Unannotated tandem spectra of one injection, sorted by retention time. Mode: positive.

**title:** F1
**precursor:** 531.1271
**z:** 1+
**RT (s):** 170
# M/Z	Abund
441.0949	1000
531.1287	441
113.0214	103
285.0406	91
321.0180	73
219.1028	66
263.0587	60
399.0841	52
411.0791	52
339.0278	48
423.0836	47
219.1291	46
441.1648	43
429.0575	39
//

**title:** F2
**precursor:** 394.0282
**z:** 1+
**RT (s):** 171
# M/Z	Abund
394.0281	1000
315.9957	725
180.0432	714
179.0387	607
187.0407	256
163.0408	207
178.0321	173
303.9970	134
334.0056	122
314.9925	119
204.0676	117
162.0374	111
203.0598	109
214.0511	98
//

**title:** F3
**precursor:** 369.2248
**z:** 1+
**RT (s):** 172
# M/Z	Abund
369.2249	1000
216.9186	233
327.0786	226
364.0030	96
350.9975	91
303.3239	88
345.0266	80
136.0619	68
216.8937	62
233.0366	42
263.1538	38
137.8328	36
83.8836	36
171.1664	34
//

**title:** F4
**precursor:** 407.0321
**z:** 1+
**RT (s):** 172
# M/Z	Abund
342.9902	1000
360.9999	912
217.0466	348
366.0050	219
303.3363	126
352.9854	119
217.0724	116
350.9980	80
255.1047	60
79.1059	54
//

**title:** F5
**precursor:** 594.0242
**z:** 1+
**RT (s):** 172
# M/Z	Abund
594.0234	1000
219.0655	241
360.9979	124
342.9897	70
54.9443	66
365.3482	64
394.4790	64
449.3056	60
79.9301	58
//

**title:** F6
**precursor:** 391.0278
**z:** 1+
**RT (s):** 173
# M/Z	Abund
179.0399	1000
391.0276	705
312.9961	634
178.0321	428
162.0372	269
186.0371	238
234.0138	171
300.9968	152
204.0479	118
203.0638	110
331.0071	103
213.0481	89
277.0195	74
202.0562	70
//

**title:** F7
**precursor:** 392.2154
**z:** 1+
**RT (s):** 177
# M/Z	Abund
392.2142	1000
350.9977	252
219.0985	151
346.0315	124
219.1229	93
153.9439	61
98.9993	60
311.1139	54
260.2638	53
//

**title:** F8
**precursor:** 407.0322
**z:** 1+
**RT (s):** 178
# M/Z	Abund
342.9892	1000
361.0003	794
217.0620	316
366.0058	262
303.3257	103
364.9898	80
350.9990	70
260.0730	67
150.0232	63
324.9807	59
407.0346	58
310.3435	55
//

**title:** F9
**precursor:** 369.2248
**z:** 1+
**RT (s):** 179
# M/Z	Abund
369.2267	1000
327.0773	232
217.1925	190
351.1844	118
269.1057	110
333.1740	84
364.0013	76
345.0290	70
182.1729	67
350.9996	61
181.1701	56
303.3226	56
72.0408	43
124.8736	41
//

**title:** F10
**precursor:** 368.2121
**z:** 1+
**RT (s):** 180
# M/Z	Abund
368.2123	1000
181.1700	428
363.0016	343
344.9890	169
146.0598	121
219.1058	116
188.0700	76
345.0360	40
303.3383	39
204.1748	37
136.0620	35
107.0487	30
119.0493	27
//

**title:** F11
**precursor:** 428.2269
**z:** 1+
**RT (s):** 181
# M/Z	Abund
428.2236	1000
219.1195	179
118.0057	107
219.0939	102
177.9451	69
158.9769	63
95.9086	63
298.0879	56
//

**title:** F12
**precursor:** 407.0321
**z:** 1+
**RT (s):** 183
# M/Z	Abund
342.9897	1000
361.0005	667
366.0055	179
350.9983	85
324.9794	80
395.7421	32
337.1239	31
142.9374	31
287.1459	31
343.0242	30
196.1841	27
131.1234	25
//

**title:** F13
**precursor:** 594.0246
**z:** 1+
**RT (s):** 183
# M/Z	Abund
594.0245	1000
218.0772	128
342.9904	106
361.0018	68
66.0014	46
359.9956	29
115.0268	26
238.7651	25
117.9833	24
//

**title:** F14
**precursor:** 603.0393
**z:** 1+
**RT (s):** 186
# M/Z	Abund
603.0407	1000
350.9985	237
218.7683	221
303.3189	56
54.9454	51
267.3025	49
112.9187	45
//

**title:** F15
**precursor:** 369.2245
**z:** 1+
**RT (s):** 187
# M/Z	Abund
269.1058	1000
351.1824	675
327.0802	537
363.9998	519
333.1720	518
229.0751	398
345.0273	325
219.1188	272
176.1070	251
350.9987	235
251.0957	217
247.0844	169
241.1118	150
287.1157	138
//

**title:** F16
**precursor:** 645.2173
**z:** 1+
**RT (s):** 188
# M/Z	Abund
350.9976	1000
527.1155	251
219.1074	198
255.0645	80
609.1921	60
517.6143	51
531.1607	49
163.9652	48
350.7046	44
575.1493	41
147.0490	41
//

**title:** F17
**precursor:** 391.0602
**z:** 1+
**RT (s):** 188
# M/Z	Abund
345.0287	1000
363.0391	220
258.0136	97
327.0176	95
295.0210	68
368.0428	66
303.3142	59
303.3499	58
305.0848	43
57.0313	40
288.7510	40
268.7278	39
//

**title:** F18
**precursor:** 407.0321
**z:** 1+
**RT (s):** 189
# M/Z	Abund
342.9898	1000
361.0002	755
366.0053	208
324.9800	58
350.9952	34
357.0072	31
370.9829	29
342.9413	25
70.0654	24
289.0497	22
300.1383	21
263.1589	21
//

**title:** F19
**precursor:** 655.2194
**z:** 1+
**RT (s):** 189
# M/Z	Abund
267.0678	1000
245.0469	483
285.0781	353
349.1469	285
218.0747	281
367.1557	190
342.9898	105
229.0522	105
361.0005	101
255.0677	85
257.0825	81
385.1682	64
76.9034	59
94.0700	59
//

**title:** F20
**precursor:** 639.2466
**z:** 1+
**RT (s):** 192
# M/Z	Abund
369.1952	1000
269.1071	412
351.1839	295
387.2052	209
333.1730	202
229.0748	191
219.1130	147
303.3349	61
575.9908	57
147.8546	52
220.2301	51
68.9694	49
//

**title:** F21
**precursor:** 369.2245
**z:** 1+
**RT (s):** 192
# M/Z	Abund
369.2288	1000
269.1054	206
351.1811	166
229.0747	147
333.1733	135
364.0020	88
327.0794	76
303.3285	65
345.0278	52
247.0851	46
350.9966	38
287.1164	37
251.0948	32
241.1117	30
//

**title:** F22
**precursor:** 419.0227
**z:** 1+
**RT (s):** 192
# M/Z	Abund
298.9800	1000
148.0216	735
164.0164	526
172.0211	449
189.0481	447
286.9799	373
219.9980	290
190.0320	228
419.0236	196
188.0403	174
199.0327	162
263.0044	156
162.0377	123
316.9903	118
//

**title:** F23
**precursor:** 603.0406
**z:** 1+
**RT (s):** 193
# M/Z	Abund
603.0399	1000
350.9984	276
218.0013	153
218.0241	60
303.3278	55
422.1196	38
219.0145	36
207.9967	36
67.0030	34
50.9261	32
89.9696	31
//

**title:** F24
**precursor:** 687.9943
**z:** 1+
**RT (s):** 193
# M/Z	Abund
377.9585	1000
383.9931	315
342.9884	300
361.0003	147
219.1120	134
402.0010	99
355.9600	73
254.0582	65
303.3268	60
359.9949	51
341.9799	48
217.2022	46
236.2552	43
400.9756	42
//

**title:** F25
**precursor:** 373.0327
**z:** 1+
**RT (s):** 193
# M/Z	Abund
341.2227	1000
373.0323	324
193.1694	199
313.1987	184
350.0005	172
144.0419	141
317.1492	120
303.3348	111
285.1587	108
356.0292	102
175.9641	93
269.0431	88
367.9951	85
198.9986	75
//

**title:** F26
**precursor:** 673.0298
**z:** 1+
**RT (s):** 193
# M/Z	Abund
345.0281	1000
363.0382	233
327.0173	146
217.2726	82
217.2458	59
303.3266	47
368.0440	35
309.0066	35
116.9862	32
369.0310	27
624.5154	24
98.9757	23
440.3065	19
//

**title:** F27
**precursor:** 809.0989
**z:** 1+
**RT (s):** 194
# M/Z	Abund
350.9978	1000
463.0901	185
368.9642	128
636.9872	69
348.9984	60
303.3372	43
73.0489	32
335.9301	31
722.9858	29
65.0180	27
//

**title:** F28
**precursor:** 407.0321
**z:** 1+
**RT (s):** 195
# M/Z	Abund
342.9897	1000
361.0003	764
366.0060	210
324.9792	54
303.3282	21
352.9766	14
357.0081	14
370.9856	13
287.1462	13
350.9971	11
//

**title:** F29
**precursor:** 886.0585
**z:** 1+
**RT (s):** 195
# M/Z	Abund
616.0050	1000
594.0250	914
292.0341	160
303.3319	155
617.0148	71
66.0013	58
134.9044	48
505.4521	46
//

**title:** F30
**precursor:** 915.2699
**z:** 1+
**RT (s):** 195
# M/Z	Abund
350.9976	1000
603.0398	457
527.1168	327
487.0905	155
609.2016	125
350.0031	56
591.1801	55
219.0934	44
627.2075	42
219.1167	36
103.9461	28
315.7843	27
71.9877	27
313.6775	26
//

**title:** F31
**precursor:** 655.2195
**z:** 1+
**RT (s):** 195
# M/Z	Abund
267.0678	1000
245.0472	550
349.1463	444
285.0784	438
367.1562	321
229.0521	171
360.9988	94
342.9907	92
257.0834	81
271.0628	70
275.0574	60
308.0927	52
72.9377	51
255.0681	50
//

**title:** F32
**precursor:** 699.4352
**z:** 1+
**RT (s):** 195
# M/Z	Abund
369.1946	1000
387.2045	247
350.9977	209
351.1843	198
269.1050	188
229.0737	135
333.1736	131
247.0857	53
287.1176	52
241.1103	46
70.0656	33
352.9953	31
410.2231	31
251.0941	28
//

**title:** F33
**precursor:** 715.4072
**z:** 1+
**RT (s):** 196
# M/Z	Abund
267.0681	1000
245.0475	526
285.0765	427
349.1467	364
367.1571	361
218.1340	247
229.0519	108
603.0377	96
255.0675	92
385.1681	91
283.0620	90
303.3360	74
345.0291	58
241.0511	58
//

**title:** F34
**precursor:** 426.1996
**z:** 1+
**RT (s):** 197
# M/Z	Abund
426.1992	1000
218.0607	213
409.1960	108
267.1327	105
266.1296	76
97.9619	62
89.0462	50
94.1268	48
//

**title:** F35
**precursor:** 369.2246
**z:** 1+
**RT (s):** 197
# M/Z	Abund
369.2247	1000
269.1060	799
351.1826	657
333.1731	542
229.0747	474
327.0781	246
247.0856	198
241.1105	161
287.1167	158
251.0953	153
213.0793	134
259.1224	110
231.0899	80
303.3115	74
//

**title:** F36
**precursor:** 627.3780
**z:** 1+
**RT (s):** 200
# M/Z	Abund
369.1944	1000
387.2041	298
351.1844	214
269.1066	163
350.9949	127
303.3490	125
229.0752	104
333.1745	100
315.1498	92
297.1360	70
66.9219	67
522.9441	61
159.8713	59
155.8586	59
//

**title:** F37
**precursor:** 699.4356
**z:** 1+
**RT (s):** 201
# M/Z	Abund
369.1950	1000
269.1061	227
387.2057	223
351.1846	206
333.1735	142
229.0749	131
247.0861	52
251.0960	46
241.1114	37
287.1166	33
410.2202	27
303.3182	22
259.1217	19
70.0659	16
//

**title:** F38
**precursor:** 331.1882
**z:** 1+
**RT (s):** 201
# M/Z	Abund
218.1292	1000
303.3200	404
//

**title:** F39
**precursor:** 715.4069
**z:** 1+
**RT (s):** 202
# M/Z	Abund
267.0677	1000
245.0471	453
285.0782	442
349.1462	335
367.1564	257
229.0522	130
385.1647	108
257.0832	62
275.0581	47
255.0685	45
308.0907	42
227.0373	40
271.0634	36
241.0521	34
//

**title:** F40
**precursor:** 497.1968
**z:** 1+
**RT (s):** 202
# M/Z	Abund
497.1967	1000
467.1501	149
256.1697	119
219.1063	100
242.1544	92
285.2088	86
453.1326	66
425.1032	62
419.1655	61
135.1178	36
121.1014	35
154.0157	31
218.0182	30
55.0551	30
//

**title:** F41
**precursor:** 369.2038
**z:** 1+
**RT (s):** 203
# M/Z	Abund
269.1060	1000
351.1834	855
333.1736	612
229.0750	523
251.0955	236
287.1165	209
247.0851	192
241.1112	192
213.0802	143
217.2704	131
231.0912	104
327.0785	98
259.1214	92
255.0907	87
//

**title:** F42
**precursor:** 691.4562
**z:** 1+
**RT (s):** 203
# M/Z	Abund
353.2293	1000
217.9895	212
361.2155	170
660.6597	50
180.8219	46
335.2143	46
303.3125	41
//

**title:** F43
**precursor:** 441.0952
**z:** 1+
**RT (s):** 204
# M/Z	Abund
441.0949	1000
339.0272	417
219.0918	120
219.1161	77
303.3367	49
//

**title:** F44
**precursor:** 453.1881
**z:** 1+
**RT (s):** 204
# M/Z	Abund
453.1856	1000
171.0555	236
323.1752	231
299.1058	185
301.1212	179
303.3203	158
241.9659	101
58.0896	89
221.1807	86
//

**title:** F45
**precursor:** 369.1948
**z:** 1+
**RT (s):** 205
# M/Z	Abund
369.1953	1000
269.1060	928
351.1834	603
333.1734	480
229.0748	465
251.0952	201
247.0853	188
241.1110	187
287.1162	176
213.0805	127
259.1208	119
327.0773	93
231.0909	81
255.0909	76
//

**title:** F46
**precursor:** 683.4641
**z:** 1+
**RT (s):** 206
# M/Z	Abund
353.2173	1000
335.2072	623
217.1640	462
371.2305	319
253.1286	183
213.0964	154
317.1964	149
231.1078	148
243.1449	130
353.1716	96
303.3185	93
271.1360	86
241.0926	84
222.9775	70
//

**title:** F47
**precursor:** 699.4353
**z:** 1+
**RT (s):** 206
# M/Z	Abund
369.1948	1000
229.0750	220
333.1737	125
351.1840	122
247.0854	86
387.2055	66
269.1062	56
257.0703	18
211.0647	17
410.2184	15
303.3367	13
258.0776	13
252.0907	12
241.1105	11
//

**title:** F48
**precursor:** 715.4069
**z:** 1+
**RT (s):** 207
# M/Z	Abund
245.0470	1000
349.1462	540
367.1565	421
385.1673	255
267.0684	250
275.0585	100
285.0782	84
227.0362	64
331.1357	62
273.0429	61
268.0626	50
390.1731	45
263.0593	38
368.1574	36
//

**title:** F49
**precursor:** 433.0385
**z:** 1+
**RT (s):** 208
# M/Z	Abund
178.0320	1000
312.9960	989
433.0357	566
186.0372	527
162.0371	504
234.0140	315
300.9962	304
203.0636	295
204.0476	248
213.0485	235
373.0164	155
202.0556	153
176.0531	146
201.0482	140
//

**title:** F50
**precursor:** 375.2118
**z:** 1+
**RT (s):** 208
# M/Z	Abund
375.2133	1000
339.0995	255
253.0552	226
357.1140	209
311.1077	127
218.1862	125
218.2125	98
174.0671	69
173.0598	55
267.0723	51
89.9260	44
241.0550	44
86.0780	34
//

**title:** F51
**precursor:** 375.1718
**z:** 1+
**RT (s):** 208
# M/Z	Abund
375.1696	1000
339.1012	709
357.1114	483
311.1060	310
174.0678	221
253.0553	201
173.0599	142
303.3190	85
241.0530	77
291.0295	72
//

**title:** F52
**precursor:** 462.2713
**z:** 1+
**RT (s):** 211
# M/Z	Abund
136.0619	1000
462.2718	179
193.1221	128
217.2633	115
217.2370	55
303.3294	51
64.8888	23
50.0539	20
//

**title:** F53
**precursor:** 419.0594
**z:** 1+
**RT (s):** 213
# M/Z	Abund
419.0597	1000
178.0319	432
207.0714	302
217.8884	215
179.0406	195
206.0636	163
341.0258	105
312.9948	100
165.0252	79
190.0686	68
331.0068	68
303.3259	65
231.0584	64
214.0671	60
//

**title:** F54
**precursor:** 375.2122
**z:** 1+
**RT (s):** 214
# M/Z	Abund
375.2120	1000
229.0561	134
227.1619	61
303.3331	47
357.1548	39
357.2038	38
116.9662	37
253.0539	31
//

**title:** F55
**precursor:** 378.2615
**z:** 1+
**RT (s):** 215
# M/Z	Abund
378.2624	1000
219.0964	169
355.2052	136
115.9151	43
292.9397	43
67.9640	39
//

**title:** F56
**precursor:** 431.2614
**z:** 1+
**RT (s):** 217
# M/Z	Abund
431.2621	1000
371.2409	110
117.0702	65
119.0859	61
294.1188	48
92.9690	40
//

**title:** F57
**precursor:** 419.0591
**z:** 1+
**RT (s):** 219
# M/Z	Abund
419.0587	1000
207.0710	541
206.0632	269
164.0164	215
178.0323	205
341.0279	200
179.0397	194
165.0241	119
190.0677	82
57.0704	70
312.9962	65
262.0446	64
298.9797	57
214.0678	55
//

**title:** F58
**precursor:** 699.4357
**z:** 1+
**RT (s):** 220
# M/Z	Abund
369.1948	1000
269.1057	243
387.2057	224
351.1844	140
241.1110	63
287.1166	49
333.1730	49
259.1216	48
251.0960	37
255.0899	29
410.2223	26
273.1002	26
257.1057	24
303.3135	24
//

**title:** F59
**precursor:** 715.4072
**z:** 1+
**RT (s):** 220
# M/Z	Abund
267.0677	1000
385.1666	709
285.0783	539
367.1561	302
349.1456	209
257.0828	176
229.0523	163
303.3178	68
255.0679	60
267.0348	56
237.0571	47
284.0696	45
308.0941	44
241.0518	39
//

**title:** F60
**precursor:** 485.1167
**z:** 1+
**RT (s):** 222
# M/Z	Abund
365.0742	1000
441.8457	172
263.1283	156
217.0617	119
217.0881	107
258.0129	90
401.7889	78
313.0672	75
236.1167	60
323.8188	45
303.3473	41
303.3135	38
212.1187	37
365.1144	23
//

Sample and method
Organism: Staphylococcus
Mass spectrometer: Q Exactive HF
Preparation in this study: Butanol extraction of culture supernatant; LC-MS/MS on Q Exactive HF.
Project: Staphylococcus epidermidis antimicrobial peptides and heterologous BGC knockout
Accession: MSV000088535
